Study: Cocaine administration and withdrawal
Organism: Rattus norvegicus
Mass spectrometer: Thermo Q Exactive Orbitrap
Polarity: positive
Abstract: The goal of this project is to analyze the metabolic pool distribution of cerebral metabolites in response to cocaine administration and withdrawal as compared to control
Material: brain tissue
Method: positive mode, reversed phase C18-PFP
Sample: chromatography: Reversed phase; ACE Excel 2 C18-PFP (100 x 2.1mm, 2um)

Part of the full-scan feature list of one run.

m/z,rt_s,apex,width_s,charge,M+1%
422.2,290,3.2e4,3,1,37
207.1,290,8.6e4,2,-,-
208.2,290,6.2e4,3,-,-
409.2,290,6.1e4,4,-,-
152.2,290,3.2e4,33,-,-
318.2,290,3.1e4,3,-,-
336.3,291,3.6e4,3,-,-
242.1,292,5.4e4,3,-,-
934.9,292,4.0e4,3,-,-
348.2,292,5.4e4,6,-,-
214.2,292,3.3e4,5,-,-
404.0,292,3.2e4,3,-,-
479.2,292,3.1e4,3,-,-
284.0,293,6.0e4,2,-,-
206.2,293,6.8e4,9,-,-
218.1,293,6.3e4,4,-,-
172.3,294,5.7e4,9,-,-
230.2,295,4.2e4,3,-,-
343.7,296,7.4e4,3,-,-
329.1,296,7.0e4,3,-,-
327.1,296,4.9e4,3,-,-
310.3,296,4.1e4,5,-,-
345.2,296,4.1e4,4,-,-
330.0,296,3.9e4,8,-,-
349.2,296,3.4e4,6,-,-
375.1,296,5.5e4,3,-,-
275.1,296,4.5e4,3,-,-
875.7,296,4.3e4,3,-,-
292.2,296,4.2e4,3,-,-
278.1,296,3.9e4,10,-,-
253.1,296,9.3e4,3,-,-
262.9,296,8.2e4,4,-,-
271.0,296,7.0e4,4,-,-
293.2,296,5.5e4,5,-,-
374.3,296,4.0e4,3,-,-
270.0,297,1.0e5,2,-,-
415.3,297,6.2e4,2,1,40
506.3,297,4.1e4,4,-,-
354.1,297,4.1e4,3,-,-
244.1,298,7.2e4,2,-,-
489.2,298,3.9e4,3,-,-
505.5,298,6.0e4,3,-,-
268.1,298,7.0e4,2,-,-
500.3,298,3.7e4,4,-,-
906.5,298,3.6e4,1,-,-
465.0,298,3.6e4,3,-,-
201.0,299,1.0e5,7,-,-
482.3,299,3.1e4,3,-,-
451.2,300,8.1e4,2,-,-
473.4,300,4.5e4,2,-,-
350.2,300,4.3e4,4,-,-
498.2,300,1.0e5,2,1,39
343.3,300,6.0e4,2,-,-
231.2,300,5.8e4,5,-,-
338.2,300,5.0e4,2,-,-
86.6,300,3.7e4,6,-,-
466.1,300,3.5e4,5,-,-
250.1,301,5.6e4,3,-,-
233.2,301,3.9e4,14,-,-
394.2,301,3.6e4,5,-,-
304.2,301,4.1e4,9,-,-
303.3,301,3.1e4,10,-,-
326.4,302,1.1e5,2,-,-
232.1,302,9.3e4,3,-,-
215.1,302,6.8e4,3,-,-
269.0,302,5.9e4,4,-,-
263.9,302,5.1e4,3,-,-
221.2,302,5.0e4,13,-,-
283.1,302,4.5e4,4,-,-
299.4,303,1.1e5,2,-,-
254.2,303,8.7e4,2,-,-
258.1,303,5.5e4,2,-,-
237.1,303,5.0e4,7,-,-
241.2,303,4.4e4,8,-,-
351.2,303,3.9e4,4,-,-
286.2,303,3.4e4,24,-,-
294.1,303,7.4e4,2,-,-
305.3,303,5.7e4,2,-,-
447.1,304,6.1e4,2,1,36
335.2,304,1.3e5,2,1,29
239.2,304,9.6e4,2,-,-
248.1,304,7.9e4,3,-,-
446.2,304,3.5e4,2,-,-
216.4,305,1.0e5,4,-,-
558.3,305,5.5e4,3,-,-
563.4,305,3.8e4,3,-,-
402.4,305,3.6e4,4,-,-
526.3,305,3.1e4,1,-,-
372.2,305,3.1e4,13,-,-
334.0,305,1.1e5,2,-,-
389.3,305,6.3e4,3,-,-
339.3,305,5.1e4,2,-,-
391.2,305,3.8e4,3,-,-
373.2,305,3.9e4,4,-,-
284.0,306,1.3e5,2,1,32
519.3,306,5.9e4,3,-,-
525.5,306,3.0e4,4,-,-
454.0,306,6.2e4,2,1,45
459.3,306,4.9e4,2,-,-
400.4,306,4.5e4,2,-,-
